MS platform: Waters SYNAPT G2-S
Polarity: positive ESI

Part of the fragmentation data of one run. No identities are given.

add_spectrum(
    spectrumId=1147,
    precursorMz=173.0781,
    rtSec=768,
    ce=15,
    msms=[(113.152, 40), (117.938, 62), (118.012, 55), (118.054, 48), (120.098, 57), (128.105, 40), (132.082, 55), (133.054, 71), (146.095, 71), (149.094, 100), (153.941, 38), (154.015, 74), (159.081, 86), (159.091, 57)]
)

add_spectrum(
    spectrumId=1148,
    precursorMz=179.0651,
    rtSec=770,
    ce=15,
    msms=[(104.050, 59), (108.000, 41), (111.929, 62), (135.009, 100), (136.024, 62), (148.087, 46), (155.860, 64), (179.062, 46)]
)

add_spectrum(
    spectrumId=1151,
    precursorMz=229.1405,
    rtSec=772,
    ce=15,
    msms=[(119.084, 18), (134.002, 58), (135.103, 14), (140.892, 15), (151.041, 12), (156.113, 14), (171.073, 12), (172.109, 15), (173.097, 25), (184.110, 21), (189.111, 12), (212.254, 13), (223.998, 20), (229.141, 100)]
)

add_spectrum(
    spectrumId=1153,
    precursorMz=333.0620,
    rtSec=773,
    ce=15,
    msms=[(142.955, 37), (198.112, 63), (216.832, 78), (227.001, 46), (291.158, 51), (304.147, 56), (333.059, 100)]
)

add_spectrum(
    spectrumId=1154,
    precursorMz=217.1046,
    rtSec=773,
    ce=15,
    msms=[(103.056, 55), (108.095, 100), (135.925, 44), (143.072, 27), (145.066, 35), (147.021, 31), (149.051, 49), (150.065, 35), (161.123, 40), (174.107, 47), (185.082, 40), (217.102, 84)]
)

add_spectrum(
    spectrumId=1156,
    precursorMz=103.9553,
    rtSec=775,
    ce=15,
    msms=[(102.370, 100)]
)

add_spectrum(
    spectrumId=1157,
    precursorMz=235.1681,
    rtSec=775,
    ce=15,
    msms=[(121.068, 31), (124.932, 26), (141.025, 100), (144.095, 67), (147.025, 46), (160.948, 54), (163.074, 35), (176.214, 26), (195.174, 35), (197.048, 59), (203.776, 33), (211.054, 57), (235.171, 46)]
)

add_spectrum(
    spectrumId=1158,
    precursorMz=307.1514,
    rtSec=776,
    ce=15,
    msms=[(108.044, 73), (113.056, 10), (124.050, 15), (127.049, 10), (154.057, 12), (155.064, 5), (156.076, 100), (173.059, 19), (203.997, 8), (218.019, 7), (234.127, 6), (234.162, 7), (245.097, 6), (245.104, 28)]
)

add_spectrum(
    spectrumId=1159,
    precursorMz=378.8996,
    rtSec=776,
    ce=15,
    msms=[(143.841, 47), (180.912, 61), (184.883, 100), (204.064, 39), (225.144, 87), (259.069, 50), (324.986, 45), (340.203, 68)]
)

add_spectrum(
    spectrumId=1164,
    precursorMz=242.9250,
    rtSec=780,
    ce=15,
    msms=[(107.048, 73), (123.012, 66), (144.962, 76), (145.061, 39), (148.089, 100), (157.099, 63), (172.112, 84), (173.056, 55), (224.169, 92)]
)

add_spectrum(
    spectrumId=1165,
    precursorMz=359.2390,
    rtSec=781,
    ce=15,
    msms=[(116.949, 23), (131.084, 28), (288.935, 32), (319.174, 100), (359.241, 33)]
)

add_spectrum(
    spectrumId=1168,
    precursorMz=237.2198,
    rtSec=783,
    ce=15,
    msms=[(109.064, 30), (111.080, 38), (117.064, 73), (118.064, 32), (129.026, 32), (137.061, 57), (177.076, 100), (184.819, 32), (189.232, 58), (220.131, 25), (223.113, 30), (223.120, 35), (223.833, 23), (237.221, 38)]
)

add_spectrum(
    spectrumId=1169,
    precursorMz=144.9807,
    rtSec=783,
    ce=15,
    msms=[(102.057, 100), (118.763, 64)]
)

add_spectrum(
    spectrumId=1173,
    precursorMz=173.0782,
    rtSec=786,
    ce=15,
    msms=[(101.027, 61), (101.135, 58), (115.970, 42), (117.060, 50), (130.017, 89), (131.072, 37), (136.045, 63), (149.084, 53), (150.933, 100), (157.045, 37), (158.904, 37), (159.012, 39), (159.105, 37)]
)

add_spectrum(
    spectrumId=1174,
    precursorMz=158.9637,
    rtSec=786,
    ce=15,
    msms=[(105.945, 85), (116.050, 40), (128.050, 42), (141.073, 42), (157.088, 100)]
)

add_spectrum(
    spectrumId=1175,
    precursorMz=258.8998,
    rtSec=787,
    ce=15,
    msms=[(122.863, 26), (128.935, 65), (133.032, 70), (133.063, 37), (136.920, 54), (137.096, 28), (175.089, 100), (175.148, 35), (203.120, 30), (220.087, 46)]
)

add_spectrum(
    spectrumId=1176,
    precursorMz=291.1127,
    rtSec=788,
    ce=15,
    msms=[(151.120, 87), (155.036, 63), (159.038, 66), (171.081, 100), (177.094, 63), (178.101, 63), (179.106, 57), (187.070, 93), (193.012, 77), (206.790, 73), (213.081, 77), (215.094, 73), (237.109, 83), (275.832, 67)]
)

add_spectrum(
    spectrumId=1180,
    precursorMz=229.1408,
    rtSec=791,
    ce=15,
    msms=[(106.069, 20), (117.999, 10), (129.053, 14), (145.063, 15), (148.082, 20), (148.088, 20), (149.083, 10), (150.032, 42), (166.206, 7), (181.860, 21), (185.158, 8), (189.114, 28), (196.056, 15), (229.140, 100)]
)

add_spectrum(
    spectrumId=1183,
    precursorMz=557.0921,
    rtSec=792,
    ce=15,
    msms=[(196.867, 71), (217.957, 100), (227.201, 55), (298.105, 71), (305.716, 69), (368.909, 88), (389.949, 49), (420.776, 45), (421.732, 47), (459.359, 51), (464.915, 47), (479.207, 59), (489.757, 67), (524.859, 53)]
)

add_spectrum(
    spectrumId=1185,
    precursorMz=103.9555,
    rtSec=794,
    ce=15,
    msms=[(100.045, 82), (102.350, 100)]
)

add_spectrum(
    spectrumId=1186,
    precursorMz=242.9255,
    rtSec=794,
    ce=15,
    msms=[(146.071, 57), (155.073, 80), (158.099, 83), (161.117, 100), (173.058, 60), (176.876, 76), (188.091, 50), (189.045, 93), (216.981, 47), (224.949, 50), (225.148, 47), (227.057, 63)]
)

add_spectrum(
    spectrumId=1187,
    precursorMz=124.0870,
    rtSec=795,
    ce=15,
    msms=[(124.087, 100)]
)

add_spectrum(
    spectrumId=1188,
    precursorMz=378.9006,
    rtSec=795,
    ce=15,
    msms=[(166.085, 43), (171.060, 43), (199.002, 57), (216.005, 98), (223.063, 82), (223.093, 77), (230.130, 59), (233.847, 100), (268.084, 50), (279.138, 91)]
)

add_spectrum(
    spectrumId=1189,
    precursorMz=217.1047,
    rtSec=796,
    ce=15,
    msms=[(105.074, 49), (107.049, 88), (137.061, 100), (160.076, 100), (165.103, 42), (166.104, 37), (201.023, 51)]
)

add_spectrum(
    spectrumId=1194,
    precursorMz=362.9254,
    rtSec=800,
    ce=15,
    msms=[(118.085, 84), (158.961, 39), (195.909, 40), (197.081, 37), (197.982, 51), (214.904, 35), (242.755, 100), (248.064, 41), (281.158, 43), (290.133, 53), (322.161, 31), (344.854, 57)]
)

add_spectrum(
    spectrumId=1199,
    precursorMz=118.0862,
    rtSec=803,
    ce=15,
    msms=[(111.984, 100)]
)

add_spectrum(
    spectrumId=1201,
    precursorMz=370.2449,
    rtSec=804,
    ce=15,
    msms=[(125.014, 70), (140.002, 52), (140.917, 82), (142.905, 50), (154.933, 49), (160.908, 55), (196.970, 67), (214.917, 100), (245.834, 87), (252.990, 74), (260.760, 54), (265.841, 70), (290.349, 62), (328.796, 69)]
)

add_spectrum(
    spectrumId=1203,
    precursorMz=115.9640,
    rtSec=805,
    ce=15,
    msms=[(100.695, 92), (103.850, 81), (106.977, 58), (111.183, 100), (112.281, 54), (113.717, 73)]
)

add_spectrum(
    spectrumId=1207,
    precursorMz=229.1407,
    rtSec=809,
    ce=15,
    msms=[(103.043, 43), (124.951, 49), (125.072, 38), (128.894, 37), (150.905, 38), (150.935, 49), (174.126, 100), (217.053, 64)]
)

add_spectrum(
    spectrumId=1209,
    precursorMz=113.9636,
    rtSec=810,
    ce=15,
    msms=[(108.314, 100), (112.275, 88)]
)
